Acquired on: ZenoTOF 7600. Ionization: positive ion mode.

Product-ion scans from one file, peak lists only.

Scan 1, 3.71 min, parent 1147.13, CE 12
1147.115 [31]; 1143.375 [17]
1137.994 [50]; 1137.594 [84]
1135.223 [50]; 1135.005 [50]
1131.824 [67]; 1131.689 [100]
1129.573 [50]; 1128.618 [67]
1128.547 [17]; 282.054 [25]
281.049 [25]; 207.030 [29]
196.082 [28]; 186.048 [98]
185.039 [57]; 184.033 [45]
183.034 [17]; 168.083 [26]
152.060 [33]; 151.054 [12]
147.116 [24]; 145.967 [19]

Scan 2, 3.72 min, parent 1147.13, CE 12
1145.085 [31]; 1141.310 [51]
1140.472 [16]; 1139.588 [78]
1134.888 [62]; 1131.425 [80]
1130.670 [31]; 1118.550 [31]
1110.715 [31]; 1088.620 [76]
1086.617 [46]; 279.097 [39]
207.030 [38]; 201.041 [20]
186.048 [100]; 185.038 [37]
184.035 [38]; 183.031 [51]
182.190 [26]; 178.077 [12]
175.144 [6]; 160.960 [6]
157.023 [12]; 154.072 [11]
152.060 [17]; 151.052 [11]
147.964 [47]; 145.968 [33]

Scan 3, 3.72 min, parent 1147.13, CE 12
1142.977 [59]; 1140.968 [59]
1139.133 [59]; 1138.557 [20]
1137.551 [59]; 1137.518 [59]
1131.821 [20]; 1127.638 [20]
1121.156 [79]; 1109.577 [78]
1097.678 [58]; 281.055 [52]
207.029 [38]; 202.080 [8]
201.043 [32]; 186.048 [100]
185.040 [49]; 184.031 [72]
183.034 [45]; 182.185 [16]
171.023 [8]; 165.072 [30]
158.964 [15]; 152.059 [45]
151.053 [22]; 150.049 [7]
147.963 [36]; 145.967 [32]
141.061 [23]; 128.057 [13]

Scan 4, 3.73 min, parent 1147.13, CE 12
1143.329 [25]; 1140.816 [75]
1140.516 [75]; 1140.379 [75]
1139.602 [25]; 1139.034 [75]
1138.020 [25]; 1135.696 [100]
1135.032 [75]; 1133.509 [50]
1128.523 [75]; 1126.978 [50]
1123.740 [50]; 1121.767 [50]
1120.503 [25]; 1109.474 [25]
1107.432 [25]; 282.046 [37]
281.045 [42]; 208.032 [21]
191.005 [21]; 186.049 [65]
185.041 [62]; 184.040 [40]
183.034 [25]; 180.174 [30]
165.070 [18]; 153.068 [18]
152.064 [83]; 145.966 [86]
139.044 [26]

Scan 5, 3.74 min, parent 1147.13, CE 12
1145.628 [25]; 1140.716 [38]
1138.107 [38]; 1137.931 [25]
1129.636 [100]; 1128.743 [25]
1128.657 [23]; 1128.226 [37]
1118.988 [62]; 1108.668 [50]
1089.522 [37]; 1063.488 [36]
207.032 [21]; 186.047 [97]
184.031 [18]; 183.035 [28]
182.190 [15]; 181.020 [15]
153.068 [20]; 152.060 [20]
148.120 [18]; 147.964 [55]
145.967 [16]

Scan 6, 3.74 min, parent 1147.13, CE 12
1144.471 [46]; 1144.258 [15]
1144.079 [46]; 1143.422 [46]
1140.373 [100]; 1140.260 [15]
1139.197 [31]; 1129.680 [61]
1128.325 [92]; 1123.095 [31]
1119.701 [46]; 1088.752 [15]
1068.643 [30]; 282.048 [15]
281.052 [8]; 207.030 [8]
186.064 [31]; 186.046 [23]
185.040 [36]; 184.035 [19]
183.035 [35]; 171.033 [18]
153.064 [13]; 148.122 [11]
145.968 [30]; 139.052 [16]
128.055 [41]

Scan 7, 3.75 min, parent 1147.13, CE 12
1142.477 [57]; 1142.386 [100]
1140.820 [57]; 1140.757 [43]
1139.631 [43]; 1139.111 [57]
1137.883 [43]; 1137.701 [57]
1132.188 [57]; 1131.822 [43]
1131.802 [71]; 1130.535 [43]
1129.674 [57]; 1128.085 [28]
546.320 [30]; 207.031 [24]
202.066 [18]; 188.047 [29]
187.030 [46]; 186.049 [53]
185.039 [17]; 184.034 [29]
183.036 [32]; 158.965 [17]
152.062 [20]; 147.968 [24]
145.968 [20]

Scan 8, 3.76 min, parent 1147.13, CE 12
1147.137 [49]; 1145.601 [33]
1144.549 [49]; 1140.984 [65]
1140.758 [65]; 1139.142 [32]
1137.346 [49]; 1136.776 [49]
1134.161 [32]; 1120.058 [32]
1116.818 [16]; 1107.511 [64]
1105.400 [16]; 281.056 [36]
251.065 [53]; 207.028 [22]
190.999 [13]; 187.048 [20]
186.045 [100]; 184.034 [31]
183.033 [24]; 182.190 [13]
171.116 [25]; 169.092 [12]
154.071 [24]; 153.067 [12]
152.060 [32]; 147.963 [26]
146.971 [12]; 145.964 [45]
141.066 [23]

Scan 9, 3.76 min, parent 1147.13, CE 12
1145.630 [24]; 1140.562 [49]
1139.909 [97]; 1138.651 [36]
1137.602 [49]; 1136.176 [36]
1132.135 [24]; 1108.810 [36]
1105.565 [36]; 1103.808 [24]
281.049 [24]; 261.077 [23]
210.012 [21]; 208.035 [21]
207.032 [35]; 202.077 [15]
186.050 [100]; 185.040 [24]
183.035 [26]; 178.065 [14]
167.081 [14]; 158.966 [15]
152.059 [24]; 145.964 [22]

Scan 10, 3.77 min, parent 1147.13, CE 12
1147.146 [22]; 1144.036 [44]
1142.847 [33]; 1130.551 [44]
1128.599 [22]; 1128.164 [22]
1117.329 [22]; 1105.526 [70]
348.147 [18]; 299.060 [23]
281.051 [30]; 221.126 [15]
221.083 [15]; 209.016 [24]
207.029 [52]; 201.041 [14]
190.999 [30]; 188.059 [13]
187.048 [22]; 186.049 [47]
185.040 [18]; 183.035 [34]
180.169 [13]; 160.960 [12]
153.067 [20]; 152.059 [13]
147.964 [100]; 145.965 [45]

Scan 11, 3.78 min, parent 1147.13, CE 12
1141.946 [27]; 1138.640 [27]
1138.054 [40]; 1135.233 [27]
1131.164 [53]; 1130.003 [27]
1129.558 [40]; 1128.994 [27]
1126.549 [27]; 1126.000 [40]
1119.527 [53]; 1118.162 [27]
281.046 [14]; 207.029 [21]
192.081 [16]; 189.070 [33]
186.048 [100]; 184.034 [91]
183.034 [52]; 180.079 [16]
178.070 [16]; 152.060 [13]
147.966 [28]; 145.962 [35]
142.075 [14]; 132.072 [18]

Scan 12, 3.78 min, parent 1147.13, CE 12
1143.348 [30]; 1141.104 [40]
1140.103 [100]; 1138.097 [10]
1137.941 [10]; 1131.391 [16]
1131.230 [20]; 1129.963 [20]
1129.668 [80]; 1128.641 [10]
1128.578 [20]; 1126.658 [10]
1125.598 [10]; 1123.512 [10]
1118.549 [69]; 1117.348 [20]
283.048 [5]; 281.050 [11]
280.092 [5]; 267.058 [10]
190.999 [6]; 186.048 [8]
185.040 [18]; 183.034 [31]
152.059 [15]; 150.048 [7]
147.962 [9]; 145.968 [17]

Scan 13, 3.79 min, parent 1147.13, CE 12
1147.117 [75]; 1142.158 [50]
1142.025 [50]; 1139.894 [25]
1138.418 [75]; 1131.504 [25]
1130.481 [25]; 1129.656 [25]
1125.739 [50]; 1108.518 [49]
281.049 [40]; 225.043 [22]
207.031 [64]; 186.047 [82]
185.040 [40]; 184.034 [43]
183.035 [100]; 180.086 [40]
178.074 [20]; 175.148 [13]
171.030 [29]; 163.143 [28]
162.135 [56]; 158.963 [35]
152.057 [36]; 147.963 [57]
145.969 [50]; 139.052 [17]
128.064 [17]

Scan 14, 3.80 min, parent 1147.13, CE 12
1143.730 [40]; 1138.067 [60]
1137.905 [100]; 1137.442 [40]
1121.435 [20]; 1117.993 [79]
1078.733 [58]; 281.050 [37]
262.085 [31]; 210.141 [9]
207.031 [85]; 202.078 [42]
186.049 [28]; 185.042 [24]
184.031 [48]; 183.036 [36]
182.187 [18]; 178.158 [32]
174.052 [31]; 170.028 [23]
160.964 [8]; 158.963 [30]
156.010 [22]; 154.077 [15]
152.061 [98]; 147.967 [29]
145.966 [41]; 141.058 [21]
140.049 [28]

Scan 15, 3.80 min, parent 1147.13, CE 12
1143.388 [24]; 1141.760 [49]
1140.199 [24]; 1139.656 [73]
1137.329 [98]; 1131.445 [97]
1126.974 [24]; 1125.739 [97]
1123.630 [24]; 1120.157 [48]
1113.367 [73]; 1100.748 [24]
1086.887 [72]; 858.689 [21]
281.053 [85]; 255.138 [23]
207.031 [21]; 186.046 [100]
185.033 [79]; 184.030 [42]
183.034 [47]; 182.182 [20]
179.064 [29]; 178.072 [19]
158.967 [27]; 152.061 [88]
145.967 [24]; 141.073 [34]
132.020 [17]

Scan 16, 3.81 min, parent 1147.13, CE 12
1147.146 [67]; 1144.307 [89]
1141.362 [22]; 1141.166 [67]
1140.697 [100]; 1139.996 [44]
1139.105 [22]; 1138.089 [89]
1132.886 [89]; 1131.668 [66]
1130.305 [44]; 1129.599 [88]
1128.680 [66]; 1123.583 [22]
1121.582 [88]; 503.105 [44]
225.043 [10]; 207.029 [40]
186.050 [95]; 185.040 [20]
184.034 [36]; 183.038 [29]
175.145 [9]; 154.073 [25]
152.059 [48]; 151.055 [12]
147.962 [24]; 145.965 [8]
128.061 [7]

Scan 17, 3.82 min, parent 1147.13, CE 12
1143.593 [13]; 1142.930 [13]
1140.646 [25]; 1140.563 [59]
1139.322 [13]; 1138.774 [13]
1137.654 [100]; 1137.077 [25]
1135.727 [25]; 1134.706 [12]
1128.749 [79]; 1128.493 [37]
1126.252 [25]; 281.049 [25]
262.086 [12]; 222.094 [22]
207.031 [73]; 186.047 [56]
185.038 [33]; 183.032 [33]
171.024 [34]; 158.964 [22]
151.054 [13]; 147.963 [14]
145.967 [54]; 141.065 [16]
132.017 [13]

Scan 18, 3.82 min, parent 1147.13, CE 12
1143.984 [13]; 1140.921 [38]
1139.724 [25]; 1139.675 [13]
1130.665 [100]; 1130.203 [12]
1129.533 [50]; 1127.544 [12]
1126.509 [25]; 1122.242 [37]
285.959 [14]; 282.048 [31]
281.048 [27]; 207.032 [53]
188.046 [15]; 186.050 [100]
185.099 [20]; 185.041 [35]
184.043 [10]; 183.035 [19]
182.189 [8]; 158.962 [6]
153.065 [9]; 152.061 [15]
147.964 [28]; 145.966 [9]
132.017 [21]; 127.051 [8]

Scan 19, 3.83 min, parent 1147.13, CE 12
1145.554 [29]; 1144.017 [14]
1141.046 [14]; 1140.523 [43]
1139.956 [57]; 1136.347 [25]
1131.558 [29]; 1130.569 [100]
1130.470 [57]; 1130.050 [14]
1128.933 [29]; 1128.589 [41]
1116.439 [14]; 1092.644 [14]
283.038 [7]; 281.048 [28]
267.057 [21]; 225.046 [13]
211.003 [19]; 207.027 [6]
186.049 [33]; 185.042 [30]
184.035 [33]; 183.034 [19]
167.076 [16]; 160.964 [22]
154.079 [11]; 152.060 [21]
147.964 [10]; 145.966 [14]
143.084 [10]; 141.066 [15]
128.061 [22]

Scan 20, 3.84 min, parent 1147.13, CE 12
1138.110 [67]; 1137.601 [84]
1135.576 [84]; 1130.785 [50]
1128.687 [17]; 1128.562 [100]
1127.824 [17]; 1119.635 [17]
288.082 [8]; 282.048 [23]
281.049 [33]; 207.031 [7]
202.073 [7]; 190.996 [27]
188.036 [27]; 186.048 [91]
185.040 [40]; 184.123 [13]
184.042 [20]; 183.033 [35]
181.076 [20]; 158.966 [22]
154.079 [45]; 152.060 [31]
151.056 [10]; 150.148 [30]
145.966 [22]

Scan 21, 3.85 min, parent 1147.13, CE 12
1147.145 [40]; 1142.061 [60]
1141.474 [40]; 1140.546 [100]
1140.205 [60]; 1140.145 [20]
1139.787 [20]; 1138.619 [40]
1138.221 [40]; 1137.301 [80]
1129.687 [20]; 1129.629 [20]
1128.534 [20]; 1127.243 [20]
1107.518 [79]; 281.047 [77]
207.034 [38]; 203.176 [34]
186.050 [21]; 184.033 [22]
183.034 [32]; 156.076 [22]
152.060 [27]; 147.965 [22]
143.079 [20]

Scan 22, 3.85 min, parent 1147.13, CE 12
1142.724 [51]; 1141.803 [8]
1140.361 [31]; 1139.212 [23]
1139.136 [54]; 1138.619 [39]
1137.583 [8]; 1130.605 [8]
1129.768 [8]; 1128.792 [100]
1128.670 [15]; 1126.700 [38]
1126.585 [23]; 1119.113 [15]
1110.344 [8]; 1086.463 [15]
356.065 [4]; 281.047 [8]
209.026 [7]; 195.056 [13]
187.050 [13]; 186.047 [15]
185.043 [19]; 183.033 [15]
175.146 [6]; 152.063 [14]
147.962 [11]; 145.966 [11]

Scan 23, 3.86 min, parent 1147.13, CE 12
1144.297 [11]; 1144.088 [100]
1143.587 [33]; 1142.728 [44]
1142.020 [33]; 1140.941 [33]
1140.753 [22]; 1140.587 [22]
1140.527 [44]; 1140.294 [33]
1138.209 [78]; 1131.688 [33]
1130.144 [11]; 1129.363 [44]
1129.155 [33]; 1128.705 [11]
1128.641 [33]; 1128.005 [55]
1117.735 [44]; 1106.393 [33]
1105.590 [33]; 283.047 [22]
282.050 [17]; 281.043 [12]
266.994 [11]; 186.050 [58]
185.039 [16]; 183.034 [12]
141.067 [15]; 130.071 [11]
128.058 [15]

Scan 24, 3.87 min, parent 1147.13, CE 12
1147.146 [100]; 1143.349 [14]
1142.466 [14]; 1140.789 [14]
1140.476 [14]; 1131.477 [43]
1119.097 [42]; 1118.227 [56]
1118.129 [56]; 1107.532 [28]
1103.145 [14]; 324.977 [8]
208.029 [12]; 207.032 [15]
202.070 [45]; 187.050 [17]
186.047 [31]; 185.042 [56]
183.034 [44]; 166.073 [16]
147.964 [26]; 145.966 [25]
143.082 [10]; 141.069 [26]
131.045 [10]; 128.060 [10]

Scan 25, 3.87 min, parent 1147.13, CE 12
1139.701 [25]; 1134.721 [25]
1130.873 [75]; 1127.650 [100]
248.983 [23]; 207.033 [32]
201.046 [53]; 186.048 [49]
185.039 [30]; 184.034 [10]
183.037 [63]; 182.189 [10]
182.073 [10]; 179.076 [50]
170.027 [19]; 162.021 [38]
161.123 [38]; 158.965 [16]
154.067 [83]; 152.059 [47]
145.967 [40]; 141.059 [35]
135.011 [9]

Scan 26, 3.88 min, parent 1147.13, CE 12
1147.125 [48]; 1142.284 [32]
1140.934 [16]; 1140.329 [80]
1138.633 [80]; 1134.416 [48]
1132.098 [48]; 1130.631 [64]
1128.872 [16]; 1128.641 [48]
1118.070 [32]; 1115.411 [47]
1109.109 [16]; 1101.552 [63]
1087.661 [31]; 1081.945 [16]
355.066 [18]; 282.051 [32]
281.047 [16]; 279.093 [32]
278.076 [24]; 208.033 [20]
207.029 [20]; 186.048 [100]
185.041 [33]; 183.033 [39]
158.965 [18]; 152.060 [23]
147.963 [17]; 143.072 [17]

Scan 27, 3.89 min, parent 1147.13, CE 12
1147.120 [38]; 1142.606 [13]
1141.578 [38]; 1141.542 [13]
1140.521 [63]; 1138.901 [13]
1137.740 [25]; 1131.652 [50]
1130.856 [50]; 1129.788 [38]
1129.126 [50]; 1128.058 [50]
1124.969 [25]; 1119.962 [13]
1118.556 [25]; 1117.070 [100]
202.073 [27]; 190.996 [16]
186.049 [31]; 185.040 [24]
184.193 [20]; 183.031 [32]
152.059 [13]; 147.961 [35]
144.093 [31]; 142.030 [18]

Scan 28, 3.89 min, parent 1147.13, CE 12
1147.136 [100]; 1142.254 [10]
1139.470 [29]; 1138.717 [29]
1138.192 [29]; 1134.839 [29]
1131.782 [58]; 1130.771 [10]
1128.842 [10]; 1125.150 [10]
1117.335 [19]; 1110.707 [38]
1095.851 [29]; 1087.741 [29]
281.047 [10]; 225.049 [17]
199.019 [16]; 186.048 [50]
185.039 [24]; 184.034 [35]
183.033 [26]; 181.004 [12]
171.029 [15]; 160.085 [11]
154.075 [11]; 152.061 [35]
145.969 [30]

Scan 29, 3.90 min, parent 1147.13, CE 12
1142.124 [100]; 1141.795 [43]
1140.768 [43]; 1138.377 [14]
1138.046 [89]; 1135.664 [14]
1130.727 [28]; 1129.764 [57]
1129.415 [57]; 1128.304 [43]
1118.617 [42]; 1105.459 [42]
1098.233 [28]; 1089.423 [42]
1088.669 [28]; 1028.096 [41]
907.752 [13]; 301.058 [15]
281.052 [21]; 192.001 [12]
186.049 [39]; 185.041 [9]
184.022 [23]; 183.031 [34]
153.062 [26]; 152.059 [17]
147.963 [23]; 145.966 [14]
139.050 [10]

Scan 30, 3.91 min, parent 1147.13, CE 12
1144.287 [95]; 1142.582 [94]
1142.423 [94]; 1135.672 [24]
1135.041 [94]; 1131.449 [70]
1130.405 [94]; 1129.330 [94]
1110.807 [23]; 1107.597 [46]
1088.563 [69]; 376.218 [14]
281.048 [32]; 189.067 [29]
187.051 [29]; 186.049 [100]
185.043 [55]; 183.030 [97]
182.190 [28]; 166.069 [36]
165.068 [45]; 158.966 [62]
152.060 [26]; 147.963 [25]
145.967 [78]; 115.056 [22]

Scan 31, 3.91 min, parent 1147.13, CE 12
1147.136 [33]; 1145.545 [33]
1142.908 [22]; 1137.118 [22]
1136.424 [100]; 1131.419 [33]
1130.990 [11]; 1129.258 [22]
1128.514 [11]; 1128.421 [55]
1123.667 [22]; 1118.891 [44]
1113.293 [44]; 1105.625 [36]
1102.885 [11]; 1088.626 [22]
1059.775 [32]; 814.465 [19]
282.051 [25]; 281.049 [24]
207.031 [20]; 186.050 [44]
185.038 [22]; 183.036 [10]
165.067 [26]; 155.087 [8]
152.060 [12]; 147.963 [15]
145.965 [18]

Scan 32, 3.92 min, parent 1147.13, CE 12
1143.173 [50]; 1141.475 [25]
1141.406 [38]; 1138.561 [63]
1134.978 [75]; 1133.470 [13]
1131.435 [50]; 1130.758 [38]
1130.682 [25]; 1129.617 [100]
1128.672 [12]; 1125.967 [37]
1125.098 [37]; 1120.401 [25]
1116.857 [25]; 1109.878 [50]
1104.074 [25]; 1095.680 [49]
1047.530 [48]; 545.313 [20]
285.963 [13]; 261.087 [24]
208.036 [27]; 207.026 [28]
186.048 [43]; 185.042 [35]
183.033 [14]; 173.043 [15]
165.074 [14]; 152.061 [20]

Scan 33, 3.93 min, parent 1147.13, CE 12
1142.702 [25]; 1139.366 [50]
1139.295 [25]; 1139.011 [25]
1138.248 [38]; 1137.726 [25]
1130.036 [63]; 1129.264 [25]
1127.541 [100]; 1126.110 [87]
1123.565 [37]; 1116.503 [50]
589.329 [18]; 281.051 [27]
229.098 [17]; 209.008 [20]
207.031 [47]; 190.998 [15]
186.048 [42]; 185.040 [20]
184.029 [15]; 183.034 [39]
158.963 [19]; 153.061 [22]
145.967 [18]; 141.061 [18]

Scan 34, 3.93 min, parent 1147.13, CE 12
1143.388 [43]; 1143.318 [29]
1140.779 [57]; 1140.679 [29]
1139.490 [43]; 1138.057 [72]
1131.872 [14]; 1131.308 [57]
1130.903 [93]; 1130.659 [14]
1129.738 [100]; 1128.785 [21]
1128.654 [43]; 1127.800 [57]
1127.375 [43]; 1126.609 [14]
1126.019 [43]; 1120.071 [28]
1088.597 [56]; 1063.251 [42]
589.341 [31]; 186.050 [24]
185.044 [42]; 184.031 [17]
183.033 [50]; 152.062 [88]
151.050 [21]; 139.052 [25]

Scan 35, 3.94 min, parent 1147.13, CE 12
1142.046 [34]; 1141.708 [34]
1141.040 [79]; 1140.974 [51]
1138.561 [68]; 1137.701 [34]
1137.495 [34]; 1130.607 [51]
1129.822 [51]; 1129.766 [85]
1105.865 [50]; 518.299 [58]
281.047 [42]; 279.090 [42]
207.031 [19]; 192.981 [28]
185.040 [48]; 184.038 [22]
183.188 [27]; 183.034 [100]
163.000 [39]; 152.060 [41]
145.967 [29]; 143.065 [24]
142.078 [38]; 141.065 [36]

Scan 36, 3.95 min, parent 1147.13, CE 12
1145.363 [50]; 1144.032 [38]
1139.563 [38]; 1139.500 [25]
1137.746 [63]; 1134.667 [38]
1131.495 [91]; 1130.563 [50]
1130.131 [100]; 1127.198 [37]
1122.884 [50]; 1108.508 [37]
1099.160 [37]; 1095.949 [37]
376.224 [29]; 282.051 [25]
249.060 [23]; 207.032 [27]
186.048 [45]; 185.042 [22]
184.037 [16]; 183.034 [29]
168.091 [48]; 154.074 [27]
152.062 [28]; 147.965 [15]
145.966 [33]; 145.097 [18]

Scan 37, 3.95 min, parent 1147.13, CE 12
1140.262 [50]; 1139.623 [75]
1139.318 [75]; 1137.912 [25]
1134.077 [25]; 1129.713 [50]
1128.612 [22]; 1125.957 [25]
1125.127 [100]; 1117.621 [25]
1088.599 [49]; 1071.540 [24]
306.228 [52]; 281.048 [59]
228.082 [56]; 225.043 [45]
207.032 [32]; 186.047 [93]
186.030 [20]; 185.040 [23]
184.036 [43]; 183.034 [42]
154.078 [14]; 152.060 [46]
150.043 [37]; 145.966 [73]

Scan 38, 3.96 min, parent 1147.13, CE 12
1147.139 [100]; 1141.405 [19]
1140.653 [39]; 1140.240 [78]
1138.702 [19]; 1136.938 [39]
1134.948 [39]; 1134.882 [78]
1134.307 [78]; 1130.448 [19]
1128.394 [77]; 1119.753 [19]
1119.513 [77]; 575.321 [41]
282.051 [39]; 281.054 [48]
207.025 [39]; 186.047 [33]
183.034 [32]; 181.066 [31]
147.965 [21]; 139.056 [30]
132.013 [26]

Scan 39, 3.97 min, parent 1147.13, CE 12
1147.127 [38]; 1145.526 [38]
1143.584 [25]; 1143.243 [38]
1142.642 [25]; 1141.966 [25]
1141.744 [38]; 1140.879 [50]
1140.614 [25]; 1140.400 [38]
1137.733 [88]; 1128.744 [25]
1128.668 [100]; 1128.503 [37]
1128.480 [62]; 1128.038 [25]
1127.768 [25]; 1127.590 [50]
1127.294 [25]; 1108.496 [37]
1065.579 [24]; 281.047 [60]
221.986 [22]; 186.050 [22]
185.043 [27]; 183.033 [82]
152.057 [14]; 147.962 [25]
145.968 [16]; 141.047 [18]

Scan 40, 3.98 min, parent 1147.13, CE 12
1143.124 [25]; 1141.347 [25]
1139.588 [50]; 1135.905 [75]
1130.838 [75]; 1128.553 [100]
1128.481 [50]; 1128.336 [100]
1128.072 [50]; 1126.030 [100]
1118.970 [50]; 1116.494 [75]
1115.714 [75]; 1107.324 [50]
207.032 [50]; 204.054 [32]
202.081 [42]; 186.048 [36]
184.035 [53]; 183.033 [81]
154.067 [37]; 152.060 [26]
146.067 [27]; 145.966 [85]
130.068 [34]
